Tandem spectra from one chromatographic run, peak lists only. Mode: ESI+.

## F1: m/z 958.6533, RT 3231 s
```
338.350 24
561.556 12
572.449 8
621.434 100
642.785 7
687.700 27
765.645 8
825.152 9
869.879 9
911.579 8
919.830 11
922.453 14
940.710 31
941.589 31
```

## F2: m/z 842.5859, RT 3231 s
```
163.114 5
184.075 100
217.160 11
218.164 6
219.176 37
220.179 11
259.171 31
260.174 16
320.901 4
360.159 7
406.201 40
407.206 6
624.369 36
700.952 4
```

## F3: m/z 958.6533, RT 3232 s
```
325.160 5
521.188 12
621.371 100
623.583 11
667.673 7
679.421 7
687.906 5
776.980 5
873.519 13
885.478 5
902.844 6
925.798 16
930.393 5
941.780 11
```

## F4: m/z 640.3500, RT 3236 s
```
387.321 2
433.231 6
434.244 6
583.313 3
584.335 13
605.491 2
622.720 11
623.352 100
```

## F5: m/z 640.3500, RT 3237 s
```
387.226 3
433.192 6
434.174 10
583.335 3
584.258 11
622.663 9
623.369 100
```

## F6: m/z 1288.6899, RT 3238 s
```
667.291 34
668.327 29
669.154 7
683.345 95
684.333 100
685.504 15
871.810 6
935.398 8
959.570 6
1188.937 6
1203.908 9
1252.541 7
1254.049 9
1270.856 15
```

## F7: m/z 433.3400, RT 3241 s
```
98.985 10
147.118 37
149.025 18
163.017 6
189.166 9
215.145 8
223.054 13
226.989 4
245.000 89
279.117 16
321.032 44
377.095 100
```

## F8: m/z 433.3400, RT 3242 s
```
127.110 4
141.054 4
215.115 5
223.016 4
244.948 6
275.125 3
279.120 14
289.107 3
293.218 4
307.169 3
321.024 17
377.120 100
378.053 4
415.388 4
```

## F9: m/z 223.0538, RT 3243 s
```
111.142 5
126.140 5
141.115 17
143.114 10
149.153 10
157.112 11
159.108 45
159.826 4
163.130 3
167.147 6
177.116 9
183.052 3
205.026 100
207.129 17
```

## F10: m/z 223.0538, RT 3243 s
```
141.023 11
143.074 16
149.061 7
151.099 3
159.069 45
165.043 6
167.055 3
177.101 11
179.001 5
183.127 11
193.891 4
203.132 5
205.079 100
206.999 12
```

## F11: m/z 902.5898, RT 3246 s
```
271.305 10
602.523 20
603.563 44
605.520 14
621.339 100
663.488 25
770.879 20
782.558 12
830.711 17
845.477 17
846.416 29
866.779 11
885.890 14
890.997 33
```

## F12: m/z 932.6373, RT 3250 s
```
311.273 43
603.760 34
621.433 43
627.719 50
633.655 57
661.687 59
668.426 36
849.269 39
874.438 57
876.559 35
892.038 57
896.838 100
897.783 35
914.789 58
```

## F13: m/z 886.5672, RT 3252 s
```
283.086 31
593.129 36
625.631 35
626.529 76
639.723 34
668.495 31
827.461 31
828.420 41
830.623 35
851.783 100
866.251 40
867.906 90
868.579 56
869.718 64
```

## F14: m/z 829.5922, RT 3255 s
```
203.198 6
219.130 100
626.291 7
644.567 7
672.368 6
769.687 5
770.484 4
773.568 8
784.429 6
794.634 10
801.661 5
810.971 4
811.675 17
812.631 6
```

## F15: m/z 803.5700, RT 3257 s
```
184.075 20
219.176 100
220.180 82
221.182 14
222.022 4
264.002 4
267.043 4
328.271 5
362.250 5
469.073 4
509.168 4
527.912 4
745.452 4
```

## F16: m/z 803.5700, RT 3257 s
```
203.167 9
204.150 6
219.089 100
220.111 79
221.188 18
505.334 2
561.291 3
562.220 3
673.693 2
674.448 3
729.394 3
730.465 13
784.826 5
786.350 68
```

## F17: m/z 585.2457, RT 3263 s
```
211.143 22
340.000 19
566.640 4
568.146 100
```

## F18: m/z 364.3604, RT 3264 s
```
100.072 100
247.223 3
265.289 3
266.250 6
319.328 2
329.284 6
346.104 10
347.313 15
```

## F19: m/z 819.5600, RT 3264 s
```
90.958 2
163.114 4
179.108 3
184.075 100
185.079 11
219.176 14
220.179 9
242.100 2
337.278 3
367.854 2
509.171 3
522.190 3
678.554 4
785.259 2
```

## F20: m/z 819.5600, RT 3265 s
```
184.141 5
219.200 4
577.409 3
602.340 3
634.394 6
678.692 10
688.680 7
689.468 36
690.424 100
744.924 6
745.589 21
746.474 66
801.567 12
802.518 15
```

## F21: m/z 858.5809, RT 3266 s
```
184.055 75
394.657 18
754.613 19
771.592 18
798.763 19
799.600 31
801.676 39
802.629 100
820.767 20
823.842 37
840.058 17
840.666 85
841.634 50
847.071 19
```

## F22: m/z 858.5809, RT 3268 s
```
184.053 46
219.258 12
643.344 12
691.608 12
799.146 18
800.009 31
800.649 15
801.596 17
802.512 100
803.222 13
823.605 18
840.028 26
840.703 14
841.580 18
```

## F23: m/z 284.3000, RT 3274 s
```
114.117 11
137.106 7
158.088 10
179.203 6
192.161 19
199.165 10
212.137 7
214.188 14
223.124 7
228.212 10
248.277 20
249.231 100
256.250 8
266.253 34
```

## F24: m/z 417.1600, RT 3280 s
```
117.011 52
147.022 11
147.118 5
159.022 2
165.033 12
181.036 2
210.994 4
215.085 2
229.005 10
305.036 6
331.089 4
361.100 24
387.152 7
417.163 100
```

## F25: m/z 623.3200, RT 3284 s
```
147.118 3
148.121 2
189.165 1
244.999 2
295.112 1
296.116 1
377.095 2
378.098 2
379.100 1
433.158 11
434.161 21
435.163 11
566.255 1
623.323 100
```

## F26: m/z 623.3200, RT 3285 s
```
336.231 7
361.133 9
377.111 13
378.107 11
417.191 60
433.192 66
434.191 100
435.178 24
454.195 8
509.305 7
510.255 27
511.251 27
566.357 36
567.324 71
```

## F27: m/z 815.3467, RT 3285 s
```
116.969 32
184.075 70
185.078 7
195.038 100
219.176 3
```

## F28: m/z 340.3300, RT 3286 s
```
95.118 9
109.105 8
111.136 10
123.155 9
137.124 9
247.237 7
249.289 10
250.263 10
265.290 12
267.295 82
268.281 81
284.326 13
285.305 100
286.286 51
```

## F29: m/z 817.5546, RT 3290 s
```
116.969 10
163.113 62
184.075 72
185.077 6
195.038 34
196.041 13
211.140 5
219.176 100
383.979 5
470.222 7
565.238 6
586.473 5
714.079 5
812.892 7
```

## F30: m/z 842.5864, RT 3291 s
```
184.075 100
259.299 3
264.704 3
311.292 5
354.810 3
369.000 3
383.269 3
406.203 6
406.362 3
473.173 3
523.476 3
566.989 3
624.370 13
691.800 3
```

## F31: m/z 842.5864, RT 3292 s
```
184.100 16
624.459 75
625.518 14
657.552 14
680.386 26
700.707 10
702.338 16
783.049 14
783.872 22
786.158 28
787.414 31
807.803 14
824.647 100
825.729 40
```

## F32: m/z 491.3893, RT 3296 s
```
403.133 5
419.340 23
419.969 4
435.476 13
436.194 9
437.464 4
445.516 5
446.387 3
455.471 10
459.506 3
463.508 9
473.429 100
474.417 4
475.086 6
```

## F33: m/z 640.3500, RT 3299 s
```
387.189 5
388.204 3
433.216 6
434.241 9
535.608 3
567.569 2
577.375 4
583.180 7
584.244 15
605.439 2
621.860 5
622.693 19
623.358 100
624.091 4
```

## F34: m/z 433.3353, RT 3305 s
```
85.105 59
99.119 16
127.071 72
141.091 76
148.970 8
223.215 3
275.118 88
279.160 3
289.137 100
293.152 44
307.186 39
321.115 8
377.062 33
415.484 6
```

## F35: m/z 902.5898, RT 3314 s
```
313.158 31
368.359 19
541.765 38
592.237 38
603.457 93
609.471 26
648.473 65
684.358 19
770.725 32
830.660 19
857.775 18
884.718 100
885.839 18
893.858 27
```

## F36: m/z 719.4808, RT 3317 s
```
183.993 50
185.003 10
435.350 5
564.767 3
577.623 10
578.558 100
579.463 3
627.966 5
647.747 3
656.273 2
663.468 12
701.725 12
702.547 6
719.484 74
```

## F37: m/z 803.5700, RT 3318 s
```
103.999 4
130.874 4
184.074 22
219.176 100
220.180 69
221.183 13
400.133 4
431.234 6
435.122 5
453.116 5
601.579 3
617.324 6
689.607 5
```

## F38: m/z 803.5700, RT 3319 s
```
203.134 8
204.128 4
219.115 100
220.110 79
221.085 21
561.304 4
562.382 5
674.417 3
729.721 8
730.490 13
784.823 6
785.787 19
786.541 45
```

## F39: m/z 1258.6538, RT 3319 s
```
537.509 14
544.396 5
665.752 21
801.634 20
898.833 13
991.160 28
996.042 17
1002.139 19
1173.597 39
1199.022 44
1216.647 11
1230.946 8
1240.810 100
```

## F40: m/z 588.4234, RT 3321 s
```
152.008 58
193.051 32
194.055 26
219.177 59
241.160 21
249.114 89
250.118 100
251.122 38
262.187 21
263.187 27
268.143 20
278.184 40
370.176 31
445.094 19
```

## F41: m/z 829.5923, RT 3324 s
```
219.116 100
219.879 4
283.291 4
611.432 6
717.521 9
769.676 7
770.667 9
771.630 6
773.606 21
784.653 5
794.660 5
810.773 4
811.632 8
812.686 14
```

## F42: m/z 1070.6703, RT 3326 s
```
376.977 38
499.440 38
561.497 38
569.812 44
654.247 51
658.707 39
671.577 35
701.691 44
827.815 56
847.788 57
883.700 52
1014.473 82
1052.361 46
1053.676 100
```

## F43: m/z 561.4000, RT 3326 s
```
280.239 13
282.294 4
418.367 3
432.463 4
509.549 4
526.534 44
527.512 7
543.489 6
544.520 100
545.122 4
```

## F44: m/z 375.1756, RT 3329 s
```
263.050 100
319.113 70
375.176 13
```

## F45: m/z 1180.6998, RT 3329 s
```
347.250 34
577.648 71
604.307 100
746.406 43
765.301 35
811.292 35
820.449 71
976.516 47
996.037 37
1123.941 67
1138.904 43
1145.619 39
1150.949 36
1163.112 57
```

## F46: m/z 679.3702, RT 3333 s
```
184.067 100
298.132 19
353.309 16
413.182 20
439.519 16
467.497 23
492.462 19
565.363 24
619.758 24
621.665 53
622.420 28
623.468 42
661.653 50
662.475 18
```

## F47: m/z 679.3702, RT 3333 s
```
183.998 47
353.369 13
396.306 15
402.249 13
423.269 14
444.474 18
470.000 13
497.370 20
607.601 33
621.408 100
623.413 35
647.231 14
661.556 52
662.566 24
```

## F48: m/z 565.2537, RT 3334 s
```
215.097 3
241.201 4
271.163 10
279.081 6
281.290 19
282.269 4
299.258 6
309.315 22
310.262 5
327.333 8
335.123 17
453.131 8
509.221 100
547.573 8
```

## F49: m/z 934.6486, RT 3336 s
```
527.413 6
583.254 8
637.254 4
675.432 7
693.263 28
731.448 33
748.746 30
749.407 100
787.498 24
805.280 25
843.551 14
861.667 7
899.646 17
916.631 4
```

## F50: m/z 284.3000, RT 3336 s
```
95.062 3
111.034 3
144.153 3
157.147 3
158.105 4
184.205 3
192.218 4
214.230 6
224.077 3
228.198 7
248.199 24
249.211 47
266.276 44
267.310 100
```

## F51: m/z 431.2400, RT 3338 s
```
98.985 9
263.049 16
311.298 3
319.112 74
361.030 3
375.176 100
413.081 3
```

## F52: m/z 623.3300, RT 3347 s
```
147.118 3
148.121 2
189.166 2
225.070 1
245.000 3
295.112 1
296.115 1
377.095 2
378.098 2
416.188 1
433.158 13
434.161 22
435.164 11
623.321 100
```

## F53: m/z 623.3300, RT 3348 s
```
335.148 3
336.199 3
337.285 4
361.115 15
415.240 4
416.269 6
417.174 100
433.187 15
434.182 24
435.154 7
510.233 10
511.243 10
566.336 14
567.281 30
```

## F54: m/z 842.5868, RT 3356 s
```
184.065 22
523.547 14
624.473 55
681.713 19
702.138 19
751.549 12
783.758 15
787.489 100
796.692 13
806.677 17
807.737 26
823.641 32
824.752 98
825.495 32
```

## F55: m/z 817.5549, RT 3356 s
```
219.096 28
470.233 3
526.358 5
564.425 5
576.279 100
582.339 6
632.270 77
688.331 84
743.709 5
744.555 23
761.492 3
772.505 58
782.540 3
800.556 17
```

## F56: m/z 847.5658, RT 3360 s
```
219.114 13
468.319 2
524.280 5
552.371 69
574.384 2
580.294 4
769.527 2
770.552 100
798.436 9
812.619 5
```

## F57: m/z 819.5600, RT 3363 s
```
183.986 25
219.143 20
220.087 17
576.285 15
577.347 100
578.257 89
633.348 48
634.371 77
689.402 17
690.464 62
760.572 13
774.446 67
801.599 22
802.464 21
```

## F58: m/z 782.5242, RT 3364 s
```
125.001 2
184.075 100
219.176 100
260.167 49
303.173 23
346.179 33
```

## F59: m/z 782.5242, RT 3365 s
```
183.986 14
219.115 5
244.069 2
260.093 42
303.115 9
346.161 43
564.322 100
565.082 3
723.562 5
```

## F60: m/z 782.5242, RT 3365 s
```
184.029 12
219.112 5
260.136 43
303.148 10
346.171 45
564.321 100
564.989 4
723.552 3
```

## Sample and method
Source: Mus musculus
Acquired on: LTQ Orbitrap Velos
Preparation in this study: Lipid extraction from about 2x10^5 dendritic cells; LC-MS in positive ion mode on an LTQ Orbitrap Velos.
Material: dendritic cells
Method: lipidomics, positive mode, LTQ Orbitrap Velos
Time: 12 h
Treatment: mock inoculum
Study: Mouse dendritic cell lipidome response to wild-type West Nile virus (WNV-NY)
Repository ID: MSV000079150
